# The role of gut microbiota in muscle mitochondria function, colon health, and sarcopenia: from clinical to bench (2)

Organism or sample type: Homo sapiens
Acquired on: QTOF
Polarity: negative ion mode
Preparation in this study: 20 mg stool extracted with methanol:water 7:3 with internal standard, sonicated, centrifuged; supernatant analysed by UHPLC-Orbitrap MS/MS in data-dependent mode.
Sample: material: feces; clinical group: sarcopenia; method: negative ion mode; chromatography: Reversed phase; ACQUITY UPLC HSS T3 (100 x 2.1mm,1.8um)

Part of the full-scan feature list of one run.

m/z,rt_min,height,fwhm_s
271.060,4.55,6.6e2,3
255.087,4.55,6.1e2,2
258.819,4.55,3.1e2,11
225.927,4.56,9.2e2,35
217.850,4.56,5.2e2,35
293.102,4.57,6.3e2,3
203.832,4.57,5.0e2,16
177.845,4.57,4.1e2,14
201.834,4.57,8.1e2,18
243.030,4.57,5.5e2,5
158.847,4.57,3.4e2,12
187.861,4.57,3.2e2,15
209.949,4.58,1.0e3,16
285.964,4.58,4.0e2,15
461.184,4.58,3.4e2,4
241.107,4.58,3.2e2,2
637.285,4.59,3.2e2,6
295.886,4.60,1.2e3,3
217.048,4.60,1.0e3,4
293.034,4.60,9.6e2,4
315.134,4.60,8.6e2,2
296.008,4.60,6.7e2,4
329.103,4.60,5.4e2,3
345.227,4.60,4.9e2,5
99.926,4.60,4.3e2,7
955.968,4.60,3.3e2,12
355.897,4.60,3.3e2,2
299.881,4.60,3.0e2,2
293.079,4.61,1.2e3,3
293.139,4.61,9.8e2,3
297.883,4.61,9.2e2,4
220.022,4.61,8.9e2,3
415.118,4.61,6.5e2,3
369.064,4.61,5.3e2,2
439.138,4.61,5.0e2,7
277.920,4.61,4.8e2,3
353.126,4.62,1.0e3,3
319.162,4.62,7.2e2,3
355.141,4.62,6.4e2,3
193.004,4.62,6.0e2,3
254.994,4.62,4.4e2,3
259.816,4.62,1.2e3,35
339.181,4.62,7.5e2,3
224.827,4.62,4.5e2,35
193.816,4.62,3.8e2,6
257.139,4.62,2.9e2,3
428.191,4.63,6.3e2,3
365.196,4.63,5.0e2,3
399.184,4.64,9.3e2,3
367.129,4.64,6.3e2,3
365.114,4.64,5.5e2,5
422.135,4.64,4.7e2,2
1036.991,4.65,2.9e2,8
359.170,4.66,1.2e3,3
385.165,4.66,4.3e2,10
170.885,4.66,2.8e2,2
130.066,4.67,8.4e2,3
449.155,4.67,6.8e2,5
255.114,4.67,5.0e2,6
243.899,4.67,4.0e2,3
199.098,4.67,1.2e3,7
241.107,4.67,4.6e2,4
213.113,4.67,4.2e2,16
201.113,4.67,3.2e2,14
155.107,4.68,7.5e2,6
124.077,4.68,3.8e2,6
173.013,4.68,3.2e2,3
273.076,4.69,4.8e2,2
357.191,4.69,3.0e2,3
392.134,4.70,8.7e2,3
382.160,4.70,6.8e2,9
329.139,4.70,4.5e2,2
245.139,4.71,8.9e2,4
690.245,4.71,8.0e2,8
287.150,4.71,3.7e2,3
629.288,4.72,3.3e2,3
674.278,4.72,1.2e3,8
623.306,4.72,5.9e2,7
239.128,4.72,5.5e2,4
406.207,4.72,4.3e2,8
514.892,4.72,3.3e2,8
289.159,4.72,3.2e2,10
611.283,4.73,9.4e2,6
605.296,4.73,4.0e2,6
189.957,4.73,3.7e2,18
201.025,4.73,3.6e2,11
498.227,4.73,3.4e2,3
353.126,4.74,7.0e2,3
484.207,4.74,5.1e2,4
412.172,4.74,3.0e2,4
710.253,4.74,2.9e2,4
628.283,4.75,5.0e2,7
453.294,4.75,4.8e2,3
647.259,4.76,6.9e2,9
732.208,4.76,3.5e2,3
333.143,4.76,3.3e2,4
981.015,4.76,2.8e2,15
134.895,4.77,3.4e2,8
709.249,4.78,6.1e2,11
416.150,4.78,3.9e2,5
261.077,4.79,1.1e3,3
113.097,4.79,7.2e2,30
117.020,4.79,5.2e2,282
317.196,4.79,4.7e2,5
382.160,4.79,4.3e2,3
215.071,4.80,6.9e2,4
468.212,4.81,4.7e2,5
337.166,4.82,7.4e2,3
319.128,4.82,6.7e2,8
500.239,4.82,5.8e2,4
110.984,4.83,2.5e2,2
238.108,4.84,6.1e2,2
267.072,4.84,4.4e2,2
259.060,4.85,6.6e2,4
470.228,4.85,5.8e2,2
682.307,4.85,3.8e2,8
127.871,4.86,3.5e2,14
113.989,4.86,2.8e2,5
387.107,4.86,3.7e2,4
115.077,4.87,4.8e2,30
355.175,4.87,2.8e2,3
473.948,4.87,2.7e2,3
437.973,4.87,2.5e2,3
641.334,4.88,1.2e3,4
349.084,4.88,1.1e3,4
459.169,4.88,4.3e2,7
258.818,4.88,2.7e2,4
295.155,4.89,6.7e2,3
358.092,4.89,3.6e2,4
429.195,4.89,2.9e2,3
173.013,4.89,2.9e2,7
168.887,4.89,2.7e2,4
170.884,4.91,4.2e2,15
232.059,4.91,3.1e2,11
426.187,4.92,7.5e2,3
139.112,4.92,5.0e2,5
500.202,4.92,4.7e2,10
110.984,4.92,3.5e2,4
287.176,4.93,1.2e3,3
138.019,4.93,1.1e3,15
331.166,4.93,9.0e2,3
407.279,4.95,5.5e2,3
122.894,4.95,4.4e2,6
345.227,4.95,4.3e2,20
389.163,4.95,4.0e2,24
253.050,4.96,1.1e3,3
981.015,4.96,3.3e2,14
159.102,4.96,4.8e2,10
373.185,4.96,3.3e2,3
391.178,4.97,6.0e2,14
272.093,4.97,5.3e2,2
355.172,4.98,3.4e2,3
605.296,4.98,3.3e2,15
413.199,4.99,1.1e3,4
1036.992,4.99,3.8e2,5
514.891,4.99,3.0e2,19
271.155,5.00,2.2e2,3
262.111,5.01,4.9e2,2
415.906,5.01,4.0e2,2
167.071,5.01,4.0e2,2
183.103,5.03,5.8e2,3
501.215,5.03,5.5e2,2
435.271,5.03,2.9e2,3
351.134,5.04,8.1e2,3
189.957,5.04,2.9e2,3
268.953,5.04,2.6e2,4
177.845,5.06,3.9e2,13
215.069,5.06,4.3e2,2
317.951,5.07,7.7e2,3
319.948,5.07,5.4e2,2
383.153,5.07,4.5e2,3
149.097,5.07,3.5e2,2
355.924,5.08,1.2e3,3
238.073,5.08,5.1e2,2
371.170,5.08,3.5e2,2
224.826,5.09,4.2e2,117
170.884,5.09,3.9e2,12
565.320,5.10,5.6e2,9
301.201,5.10,4.5e2,5
319.122,5.10,4.1e2,8
273.170,5.10,3.8e2,6
641.334,5.11,5.6e2,6
210.999,5.11,3.8e2,4
247.155,5.11,3.5e2,14
194.956,5.11,3.3e2,6
523.326,5.11,3.1e2,2
122.894,5.11,2.6e2,5
253.826,5.11,2.4e2,5
229.144,5.11,5.7e2,46
333.136,5.11,4.6e2,7
179.841,5.11,4.2e2,61
445.189,5.11,4.1e2,3
127.871,5.12,3.7e2,25
211.946,5.12,3.4e2,7
257.045,5.12,3.2e2,3
484.207,5.13,3.3e2,2
389.163,5.13,2.5e2,4
640.368,5.14,8.2e2,4
329.102,5.14,7.0e2,3
427.270,5.14,4.6e2,2
